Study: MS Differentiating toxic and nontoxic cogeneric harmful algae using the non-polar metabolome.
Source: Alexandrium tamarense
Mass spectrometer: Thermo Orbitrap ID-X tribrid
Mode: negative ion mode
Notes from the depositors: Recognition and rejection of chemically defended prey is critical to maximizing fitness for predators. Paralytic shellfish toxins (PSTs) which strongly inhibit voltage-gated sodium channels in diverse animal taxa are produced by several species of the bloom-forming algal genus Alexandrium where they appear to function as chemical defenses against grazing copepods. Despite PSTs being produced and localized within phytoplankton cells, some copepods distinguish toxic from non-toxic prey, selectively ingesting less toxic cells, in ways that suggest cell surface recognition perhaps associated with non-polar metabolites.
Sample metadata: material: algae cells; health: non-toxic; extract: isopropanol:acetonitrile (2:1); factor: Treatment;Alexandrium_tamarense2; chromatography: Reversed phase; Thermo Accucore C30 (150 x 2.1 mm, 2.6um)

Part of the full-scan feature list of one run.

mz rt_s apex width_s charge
685.398 135 2.9e5 3 -
939.536 135 2.7e5 4 -
503.352 135 2.4e5 4 -
912.549 135 1.2e5 4 -
723.417 136 5.2e5 4 1
277.218 136 5.1e5 4 -
713.388 136 4.2e5 3 -
641.406 136 3.3e5 4 1
915.515 136 3.2e5 3 1
482.349 136 2.2e5 3 -
974.585 136 1.9e5 2 -
325.275 136 1.6e5 6 -
901.478 136 1.4e5 7 -
717.424 136 1.2e5 5 -
544.296 136 5.4e5 3 -
882.574 136 3.7e5 3 1
564.354 136 3.3e5 3 -
630.326 136 3.3e5 3 -
755.382 136 2.2e5 5 -
447.309 136 1.4e5 5 -
329.270 136 1.2e5 3 -
865.544 136 1.2e5 6 -
1335.828 137 4.4e5 4 1
384.312 137 2.9e5 4 -
511.329 137 1.2e5 4 -
672.388 137 1.6e5 6 -
729.491 138 5.7e5 3 1
569.348 138 3.0e5 2 -
471.333 138 2.4e5 6 -
538.421 138 2.4e5 8 -
839.564 138 2.3e5 3 -
752.446 138 1.6e5 7 -
739.500 138 1.5e5 7 -
373.010 138 1.4e5 6 -
293.176 138 1.3e5 6 -
160.974 138 1.2e5 6 -
524.360 138 6.0e5 4 -
449.364 138 5.5e5 3 1
593.346 138 4.8e5 3 -
623.489 138 4.0e5 3 -
681.495 138 4.0e5 4 1
596.380 138 3.5e5 3 -
540.436 138 3.4e5 6 -
344.288 138 3.1e5 4 -
897.444 138 2.9e5 5 -
761.461 138 2.8e5 2 -
679.479 138 2.7e5 7 -
599.452 138 2.5e5 15 -
723.505 138 2.3e5 7 -
409.263 138 2.2e5 4 -
729.354 138 2.1e5 2 -
377.282 138 2.0e5 3 -
725.485 138 1.9e5 8 -
373.296 138 1.9e5 6 -
502.376 138 1.9e5 4 -
641.499 138 1.9e5 10 -
580.429 138 1.6e5 15 -
753.516 138 1.6e5 13 -
426.367 138 1.4e5 4 -
742.357 138 1.4e5 2 -
741.516 138 1.4e5 6 -
640.451 138 1.4e5 5 -
725.428 138 1.3e5 4 -
626.323 138 1.3e5 3 -
823.558 138 1.2e5 4 -
912.935 139 6.9e5 7 -
767.462 139 5.8e5 3 -
555.426 139 4.4e5 5 1
655.473 139 4.2e5 3 1
447.297 139 4.1e5 4 -
1025.489 139 4.1e5 8 1
821.438 139 3.7e5 2 -
753.459 139 3.3e5 17 -
425.306 139 3.2e5 3 -
589.353 139 3.1e5 3 -
697.490 139 3.1e5 8 -
989.549 139 3.1e5 4 -
711.505 139 2.9e5 7 -
630.383 139 2.7e5 2 -
428.159 139 2.7e5 3 -
509.362 139 2.7e5 2 -
893.494 139 2.6e5 4 1
835.489 139 2.3e5 4 -
449.312 139 2.1e5 3 -
453.195 139 2.1e5 2 -
1089.497 139 2.0e5 5 -
855.559 139 1.9e5 10 -
531.383 139 1.9e5 6 -
735.505 139 1.9e5 3 -
437.258 139 1.9e5 2 -
819.469 139 1.9e5 7 -
791.397 139 1.8e5 4 -
767.426 139 1.8e5 2 -
594.445 139 1.7e5 8 -
799.465 139 1.5e5 4 -
809.579 139 1.5e5 4 -
753.402 139 1.5e5 4 -
727.500 139 1.5e5 7 -
755.531 139 1.4e5 4 -
785.461 139 1.3e5 7 -
684.513 139 1.3e5 6 -
656.333 140 6.8e5 3 -
591.357 140 5.9e5 3 -
231.932 140 5.6e5 6 -
757.436 140 4.7e5 5 -
619.361 140 4.3e5 3 -
751.443 140 3.6e5 12 -
882.538 140 3.1e5 3 1
743.438 140 2.7e5 9 -
899.460 140 2.7e5 6 -
626.471 140 2.5e5 13 -
743.396 140 2.0e5 6 -
891.567 140 1.4e5 7 -
1365.976 140 1.3e5 10 -
866.482 140 7.7e5 4 1
931.471 140 3.9e5 2 1
867.485 140 2.4e5 4 -
170.833 141 6.6e5 4 -
168.836 141 5.9e5 3 -
172.832 141 2.4e5 3 -
779.462 141 2.1e5 5 -
651.339 141 1.8e5 2 -
174.827 141 1.5e5 2 -
172.830 141 4.4e5 3 -
861.420 141 2.9e5 9 1
667.421 141 2.6e5 6 -
174.829 141 2.1e5 2 -
953.431 141 1.4e5 2 -
779.415 142 1.9e5 4 -
377.268 142 7.3e5 3 -
349.241 142 5.2e5 3 -
429.286 143 6.1e5 4 -
872.490 143 4.1e5 7 -
733.358 143 4.1e5 2 -
669.377 143 3.3e5 5 -
751.536 143 2.5e5 14 -
890.564 143 2.4e5 12 -
607.385 143 2.3e5 2 -
341.269 143 2.0e5 3 -
696.514 143 1.6e5 13 -
553.412 143 7.8e5 4 1
421.275 143 7.7e5 3 -
765.446 143 7.3e5 3 1
890.502 143 7.3e5 7 -
527.433 143 6.8e5 6 1
583.457 143 6.8e5 7 -
579.462 143 6.6e5 12 1
621.473 143 6.2e5 6 -
894.541 143 5.6e5 6 1
463.380 143 5.4e5 4 -
757.420 143 5.4e5 2 -
611.452 143 5.3e5 6 -
787.477 143 4.9e5 4 -
623.452 143 4.8e5 14 -
598.328 143 4.8e5 4 -
495.370 143 4.6e5 4 -
843.428 143 4.5e5 5 -
553.389 143 4.4e5 4 -
541.449 143 4.2e5 7 -
597.473 143 4.0e5 14 -
669.437 143 4.0e5 3 1
593.442 143 4.0e5 6 -
853.543 143 4.0e5 4 -
327.290 143 3.9e5 5 -
498.389 143 3.9e5 3 -
456.378 143 3.8e5 5 -
565.410 143 3.7e5 6 -
465.336 143 3.7e5 3 -
709.526 143 3.4e5 6 1
325.184 143 3.4e5 5 -
989.512 143 3.3e5 3 -
837.548 143 3.3e5 6 1
441.395 143 3.1e5 5 -
687.393 143 3.1e5 5 -
443.302 143 3.1e5 3 -
655.479 143 3.0e5 8 -
711.542 143 3.0e5 8 -
625.362 143 3.0e5 3 -
721.526 143 2.9e5 6 -
549.417 143 2.9e5 4 -
627.484 143 2.8e5 4 -
597.413 143 2.6e5 3 -
737.521 143 2.6e5 14 -
638.472 143 2.5e5 7 -
669.494 143 2.5e5 6 -
739.536 143 2.4e5 7 -
613.468 143 2.4e5 10 -
663.484 143 2.3e5 14 -
608.461 143 2.2e5 7 -
707.510 143 2.2e5 19 -
649.468 143 2.1e5 15 -
570.445 143 2.0e5 7 -
849.501 143 1.9e5 6 -
525.344 143 1.8e5 4 -
856.579 143 1.8e5 3 -
793.441 143 1.7e5 4 -
719.394 143 1.7e5 4 -
439.343 144 7.6e5 4 -
469.354 144 6.8e5 6 -
921.525 144 6.2e5 4 1
513.417 144 6.1e5 5 1
625.468 144 5.8e5 7 -
969.504 144 5.8e5 4 1
675.425 144 5.7e5 3 2
881.449 144 5.4e5 4 1
568.466 144 5.0e5 12 -
509.362 144 4.7e5 2 -
679.515 144 4.5e5 8 -
430.195 144 4.4e5 4 1
455.338 144 4.3e5 4 -
777.446 144 4.3e5 8 -
525.381 144 4.1e5 6 -
618.377 144 3.8e5 3 -
787.426 144 3.7e5 3 -
624.492 144 3.5e5 5 -
577.447 144 3.3e5 7 -
781.427 144 3.2e5 4 -
639.520 144 2.9e5 5 -
645.376 144 2.8e5 4 -
638.508 144 2.7e5 4 -
355.285 144 2.6e5 7 -
487.299 144 2.3e5 4 -
724.545 144 2.3e5 4 -
512.441 144 2.2e5 6 -
842.527 144 2.2e5 8 -
677.499 144 1.6e5 18 -
821.485 144 1.5e5 5 -
566.328 144 7.3e5 4 -
805.488 144 6.4e5 4 1
521.422 144 5.9e5 6 1
883.510 144 5.7e5 3 1
568.325 144 3.0e5 3 -
779.568 144 2.6e5 5 -
725.521 144 2.4e5 8 -
885.569 144 2.1e5 3 -
637.432 144 2.0e5 8 -
455.411 145 7.1e5 5 1
669.354 145 6.9e5 3 1
482.394 145 6.6e5 6 -
467.411 145 6.4e5 4 1
607.458 145 5.9e5 6 -
637.468 145 5.6e5 6 -
552.436 145 4.9e5 6 -
651.484 145 4.5e5 6 1
863.436 145 4.4e5 7 1
582.445 145 4.3e5 7 -
399.312 145 4.2e5 4 -
599.395 145 4.1e5 3 -
742.430 145 4.1e5 3 -
1053.520 145 3.9e5 9 1
645.437 145 3.9e5 4 -
701.427 145 3.9e5 4 -
635.489 145 3.8e5 6 -
596.461 145 3.7e5 7 -
466.399 145 3.7e5 9 -
607.361 145 3.4e5 3 -
927.493 145 3.3e5 7 -
737.557 145 3.1e5 5 -
355.321 145 2.8e5 4 -
413.364 145 2.8e5 3 -
759.451 145 2.7e5 6 -
594.482 145 2.7e5 7 -
584.461 145 2.5e5 10 -
911.549 145 2.2e5 7 -
529.368 145 2.1e5 7 -
545.362 145 2.1e5 7 -
767.568 145 2.0e5 7 -
605.478 145 1.8e5 12 -
598.440 145 1.6e5 3 -
665.406 146 7.4e5 7 1
609.473 146 7.2e5 13 1
639.484 146 7.0e5 7 1
685.435 146 6.4e5 4 1
397.369 146 5.9e5 4 -
653.499 146 5.5e5 7 1
665.500 146 5.3e5 6 -
555.462 146 5.2e5 6 -
609.400 146 5.0e5 3 -
695.510 146 4.8e5 6 -
883.590 146 4.8e5 5 1
424.351 146 4.7e5 4 -
530.353 146 4.6e5 2 -
401.291 146 4.4e5 6 -
173.435 146 3.8e5 15 -
563.431 146 3.6e5 4 -
525.453 146 3.5e5 6 -
533.422 146 3.5e5 3 -
723.542 146 3.4e5 6 -
697.526 146 3.2e5 7 -
649.505 146 3.1e5 6 -
397.296 146 3.1e5 3 -
279.233 146 3.0e5 4 -
635.506 146 2.9e5 4 -
591.462 146 2.8e5 10 -
445.337 146 2.8e5 5 -
683.510 146 2.7e5 7 -
622.477 146 2.5e5 6 -
473.293 146 2.4e5 4 -
893.538 146 2.3e5 2 -
808.522 146 2.2e5 3 -
624.456 146 2.2e5 10 -
781.583 146 2.1e5 6 -
438.267 146 2.1e5 4 -
892.580 146 1.8e5 10 -
908.575 146 1.7e5 6 -
867.559 146 7.4e5 5 1
159.975 146 5.5e5 7 -
455.353 146 5.1e5 3 -
728.451 146 4.4e5 5 -
718.567 146 4.4e5 3 -
681.531 146 4.0e5 7 -
903.551 146 4.0e5 2 -
1012.928 146 3.7e5 6 -
753.552 146 2.6e5 13 -
626.508 146 2.5e5 5 -
962.567 146 2.4e5 3 -
735.542 146 2.4e5 7 -
777.458 146 2.1e5 9 -
542.452 146 1.9e5 8 -
612.492 146 1.8e5 9 -
826.533 146 1.8e5 8 -
653.427 146 1.5e5 4 -
949.537 147 7.9e5 3 1
436.302 147 3.8e5 5 -
156.981 147 2.6e5 7 -
665.355 147 2.4e5 4 -
707.546 147 2.2e5 10 -
833.506 147 2.1e5 4 -
398.328 147 1.8e5 6 -
617.381 147 1.7e5 4 -
621.377 147 4.6e5 3 -
576.354 147 4.5e5 4 1
925.476 147 4.0e5 7 1
591.365 147 2.9e5 2 -
842.564 147 2.0e5 3 -
475.358 147 1.8e5 2 -
962.932 148 4.4e5 6 -
1255.870 148 2.7e5 3 1
930.574 148 2.4e5 4 -
825.444 148 2.4e5 4 -
989.486 148 2.1e5 4 -
429.283 148 1.5e5 3 -
731.429 148 1.5e5 2 -
809.579 148 1.2e5 8 -
299.259 148 7.9e5 6 1
465.302 148 7.4e5 4 1
441.203 148 6.7e5 4 -
948.585 148 5.0e5 6 1
405.268 148 2.8e5 3 -
558.310 148 2.2e5 2 -
825.548 148 1.8e5 4 -
855.436 148 1.5e5 2 -
455.283 148 1.5e5 3 -
631.421 148 1.3e5 3 -
703.442 149 3.9e5 4 1
903.526 149 2.9e5 4 1
905.579 149 1.8e5 3 -
1860.091 149 1.7e5 7 -
613.411 149 1.6e5 3 -
709.407 149 1.4e5 3 -
899.517 149 1.3e5 4 -
755.470 149 5.9e5 3 1
932.590 149 5.8e5 6 1
832.558 149 3.0e5 7 1
865.543 149 2.5e5 8 -
485.349 149 1.8e5 3 -
857.575 149 1.6e5 4 -
817.420 149 1.5e5 2 -
830.543 149 1.2e5 2 -
631.396 150 7.0e5 4 1
845.472 150 5.0e5 4 1
952.545 150 3.7e5 6 2
929.542 150 3.2e5 5 1
409.369 150 2.9e5 4 -
654.377 150 2.6e5 3 -
727.443 150 1.7e5 3 -
341.004 150 1.6e5 10 -
721.409 150 1.2e5 4 -
325.275 151 7.2e5 7 -
667.421 151 6.0e5 8 1
525.254 151 4.6e5 3 -
742.444 151 4.2e5 3 -
1062.926 151 2.9e5 6 -
403.264 151 2.8e5 4 -
299.099 151 2.4e5 12 -
848.553 151 2.3e5 6 -
345.104 151 1.7e5 10 -
522.426 151 1.5e5 7 -
641.380 151 1.5e5 4 -
807.506 151 1.4e5 7 -
355.019 151 1.3e5 9 -
323.013 151 1.3e5 7 -
581.478 151 7.3e5 6 -
564.354 151 7.1e5 4 1
735.363 151 4.7e5 3 1
744.454 151 2.9e5 5 1
897.570 151 2.9e5 7 -
482.349 151 2.6e5 3 -
883.554 151 2.4e5 9 1
431.338 151 2.3e5 3 -
